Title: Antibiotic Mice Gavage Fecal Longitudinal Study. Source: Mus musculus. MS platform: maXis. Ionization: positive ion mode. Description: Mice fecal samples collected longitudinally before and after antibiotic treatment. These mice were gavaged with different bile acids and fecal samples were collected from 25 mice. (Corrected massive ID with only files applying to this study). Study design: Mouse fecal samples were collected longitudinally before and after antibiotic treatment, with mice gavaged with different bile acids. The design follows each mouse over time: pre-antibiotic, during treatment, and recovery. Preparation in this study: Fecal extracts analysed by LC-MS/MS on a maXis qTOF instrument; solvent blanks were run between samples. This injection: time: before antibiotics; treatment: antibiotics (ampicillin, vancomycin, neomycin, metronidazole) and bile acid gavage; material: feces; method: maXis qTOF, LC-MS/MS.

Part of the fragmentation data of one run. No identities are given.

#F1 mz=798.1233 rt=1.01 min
VERY STRONG (>70%) | 160.075
MEDIUM (10-30%) | 161.078, 177.103, 622.028
WEAK (<10%) | 117.058, 162.083, 177.076, 193.096, 525.989, 657.963, 757.018

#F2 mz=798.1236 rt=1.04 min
VERY STRONG (>70%) | 160.075
MEDIUM (10-30%) | 161.081, 177.104, 622.026
WEAK (<10%) | 134.052, 162.087, 393.192, 596.168

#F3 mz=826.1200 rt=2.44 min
VERY STRONG (>70%) | 622.028
STRONG (30-70%) | 188.071
MEDIUM (10-30%) | 189.072, 205.092, 624.029
WEAK (<10%) | 186.092, 206.102, 265.119, 274.125, 410.109, 581.210, 623.022

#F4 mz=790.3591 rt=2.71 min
VERY STRONG (>70%) | 526.252
STRONG (30-70%) | 527.250, 536.257
MEDIUM (10-30%) | 235.096, 240.083, 308.142, 317.136, 476.211, 494.221, 508.247, 537.264
WEAK (<10%) | 204.086, 206.095, 267.137, 299.137, 500.238, 518.235, 528.247

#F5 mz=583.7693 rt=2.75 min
VERY STRONG (>70%) | 230.113
STRONG (30-70%) | 274.126
MEDIUM (10-30%) | 128.071, 146.081, 201.125, 231.116, 292.140, 359.157
WEAK (<10%) | 111.044, 204.093, 209.098, 275.143, 310.175, 317.136, 319.140, 330.172, 501.270, 559.260

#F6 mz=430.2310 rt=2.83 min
VERY STRONG (>70%) | 162.055, 208.060
STRONG (30-70%) | 190.050
WEAK (<10%) | 163.057, 171.112, 182.102, 191.052, 201.114, 209.062, 225.115, 230.041, 234.119, 239.115, 282.030, 430.236

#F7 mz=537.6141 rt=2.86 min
VERY STRONG (>70%) | 208.059, 453.059
STRONG (30-70%) | 162.054, 190.049
MEDIUM (10-30%) | 209.063, 282.030, 454.064, 471.076
WEAK (<10%) | 191.047, 199.107, 215.139, 264.010, 294.217, 329.108, 440.247, 441.255, 453.001, 455.068

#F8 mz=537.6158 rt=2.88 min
VERY STRONG (>70%) | 208.059, 453.059
STRONG (30-70%) | 162.054, 190.050
MEDIUM (10-30%) | 163.058, 209.063, 282.025, 454.063, 471.072
WEAK (<10%) | 191.051, 246.005, 283.022, 284.033, 330.098, 453.004, 455.056, 472.067, 535.283

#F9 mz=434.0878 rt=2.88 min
VERY STRONG (>70%) | 230.041
STRONG (30-70%) | 162.054
MEDIUM (10-30%) | 190.049, 208.060
WEAK (<10%) | 191.053, 209.063, 225.073, 246.006, 264.020, 282.027, 283.035

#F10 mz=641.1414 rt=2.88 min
VERY STRONG (>70%) | 208.060
STRONG (30-70%) | 230.041, 453.061
MEDIUM (10-30%) | 162.053, 190.047, 209.065, 454.062, 471.071
WEAK (<10%) | 163.064, 191.050, 231.043, 433.195, 437.089, 452.964, 472.081

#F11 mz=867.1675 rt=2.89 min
VERY STRONG (>70%) | 453.058
STRONG (30-70%) | 208.061
MEDIUM (10-30%) | 454.064, 471.071
WEAK (<10%) | 162.052, 190.050, 246.012, 274.115, 282.032, 326.154, 405.217, 451.075, 455.067, 467.231, 472.082, 487.333, 494.090, 494.253

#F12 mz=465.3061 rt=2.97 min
VERY STRONG (>70%) | 100.076, 130.087
STRONG (30-70%) | 171.152, 465.309
MEDIUM (10-30%) | 99.088, 110.075, 136.078, 147.117, 162.056, 201.164, 239.111, 277.184, 349.210
WEAK (<10%) | 114.053, 120.077, 166.061, 169.126, 242.103

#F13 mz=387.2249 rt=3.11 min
VERY STRONG (>70%) | 147.115, 157.134, 215.138
STRONG (30-70%) | 86.096, 130.084, 162.054, 173.133, 185.130, 201.086, 243.134, 244.144, 257.095, 258.143, 259.149, 301.119, 343.129, 369.147, 385.220

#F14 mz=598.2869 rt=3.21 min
VERY STRONG (>70%) | 156.077
STRONG (30-70%) | 110.072, 177.055, 267.173
MEDIUM (10-30%) | 146.060, 157.081, 250.144, 443.219
WEAK (<10%) | 137.060, 174.053, 178.059, 192.064, 204.128, 214.047, 268.177, 357.250, 379.082, 405.093

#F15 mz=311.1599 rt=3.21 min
VERY STRONG (>70%) | 136.039
MEDIUM (10-30%) | 96.051, 108.048, 120.081, 224.024, 242.040
WEAK (<10%) | 81.068, 85.062, 95.065, 128.048, 132.082, 137.117, 146.059, 156.045, 170.066, 188.071, 211.126, 234.063

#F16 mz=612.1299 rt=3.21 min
VERY STRONG (>70%) | 266.033, 421.069
STRONG (30-70%) | 248.023
MEDIUM (10-30%) | 146.060, 230.011, 284.045, 422.076, 439.084
WEAK (<10%) | 129.065, 174.055, 192.061, 197.125, 214.042, 235.120, 249.029, 267.032, 285.046, 440.081

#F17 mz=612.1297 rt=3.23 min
VERY STRONG (>70%) | 266.033, 421.069
MEDIUM (10-30%) | 130.086, 136.077, 146.057, 192.065, 230.012, 248.026, 267.036, 284.047, 422.077, 439.074
WEAK (<10%) | 173.058, 181.059, 215.135, 249.021, 306.105, 367.136

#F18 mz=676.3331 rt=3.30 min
VERY STRONG (>70%) | 676.334
STRONG (30-70%) | 273.128, 275.172, 402.164, 459.194
MEDIUM (10-30%) | 101.109, 147.111, 187.071, 215.100, 215.137, 218.144, 276.172, 386.201, 404.217
WEAK (<10%) | 86.095, 130.085, 200.139, 216.103

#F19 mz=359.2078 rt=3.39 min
VERY STRONG (>70%) | 120.079
STRONG (30-70%) | 255.143, 272.170
MEDIUM (10-30%) | 84.083, 86.094, 110.070, 116.069, 121.085, 136.078, 159.113, 175.117, 185.104, 187.110, 191.116, 200.139, 211.107, 213.063, 228.144

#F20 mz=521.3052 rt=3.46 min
VERY STRONG (>70%) | 185.127
STRONG (30-70%) | 157.133, 169.134, 185.092
MEDIUM (10-30%) | 157.095, 197.127, 246.155, 266.152, 272.160, 284.161, 385.729, 386.239, 473.286
WEAK (<10%) | 86.097, 186.127, 360.196, 367.194, 429.250

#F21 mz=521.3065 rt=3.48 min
VERY STRONG (>70%) | 185.128
STRONG (30-70%) | 157.133, 169.133, 385.729
MEDIUM (10-30%) | 86.097, 157.097, 185.092, 186.131, 197.128, 272.160, 284.158, 360.197, 386.228, 429.242, 473.282
WEAK (<10%) | 175.118, 266.149, 420.238

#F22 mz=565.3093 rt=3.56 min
VERY STRONG (>70%) | 199.180
STRONG (30-70%) | 227.174
MEDIUM (10-30%) | 86.098, 284.196
WEAK (<10%) | 129.099, 136.076, 157.133, 185.164, 200.181, 213.158, 217.098, 217.134, 245.134, 272.125, 273.132, 276.155, 302.151, 519.235

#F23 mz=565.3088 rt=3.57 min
VERY STRONG (>70%) | 199.180
MEDIUM (10-30%) | 86.097, 201.126, 217.136, 227.179, 272.123, 284.196, 302.153, 519.239
WEAK (<10%) | 136.075, 147.113, 157.095, 171.110, 215.098, 272.159, 312.148, 329.108, 482.235

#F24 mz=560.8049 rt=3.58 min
VERY STRONG (>70%) | 217.136
STRONG (30-70%) | 302.151
MEDIUM (10-30%) | 136.069, 143.081, 169.131, 172.116, 199.182, 213.119, 215.139, 216.098, 218.141, 234.144, 235.136, 245.131, 246.128, 387.237, 463.259, 558.255

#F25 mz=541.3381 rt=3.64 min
VERY STRONG (>70%) | 206.118, 541.339
STRONG (30-70%) | 100.076, 171.148, 277.194
MEDIUM (10-30%) | 110.071, 112.110, 136.079, 173.117, 187.142, 188.101, 205.138, 207.123, 220.128, 393.286, 425.249
WEAK (<10%) | 129.103, 169.131

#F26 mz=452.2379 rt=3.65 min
VERY STRONG (>70%) | 146.082
STRONG (30-70%) | 100.076
MEDIUM (10-30%) | 84.084, 136.075, 143.117, 156.066, 180.105, 210.149, 239.173, 259.171
WEAK (<10%) | 86.095, 101.068, 110.071, 158.090, 187.142, 209.162, 215.136, 230.074

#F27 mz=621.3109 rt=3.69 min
VERY STRONG (>70%) | 540.007
STRONG (30-70%) | 477.987, 558.017
MEDIUM (10-30%) | 116.069, 222.095, 263.137, 265.154, 293.149, 295.163, 313.176, 323.156, 335.178, 393.972, 413.975, 415.967, 455.984, 475.993, 541.011

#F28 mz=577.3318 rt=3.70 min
VERY STRONG (>70%) | 176.090
STRONG (30-70%) | 289.174
MEDIUM (10-30%) | 104.052, 116.068, 120.080, 130.087, 135.120, 159.088, 166.085, 177.098, 263.139, 317.173
WEAK (<10%) | 86.099, 128.069, 279.128, 299.166, 318.184, 336.138

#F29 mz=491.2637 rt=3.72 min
VERY STRONG (>70%) | 145.060
MEDIUM (10-30%) | 120.080, 146.064, 199.146, 227.138
WEAK (<10%) | 116.068, 130.048, 147.117, 156.077, 167.081, 184.106, 185.133, 187.150, 211.143, 229.156, 233.158, 311.199, 363.185

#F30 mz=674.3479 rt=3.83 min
VERY STRONG (>70%) | 229.154
STRONG (30-70%) | 443.216
MEDIUM (10-30%) | 177.057, 180.107, 186.087, 215.139, 230.158, 267.173, 303.171, 444.217, 672.319
WEAK (<10%) | 201.120, 213.130, 263.139, 305.180, 306.196, 330.196, 431.196
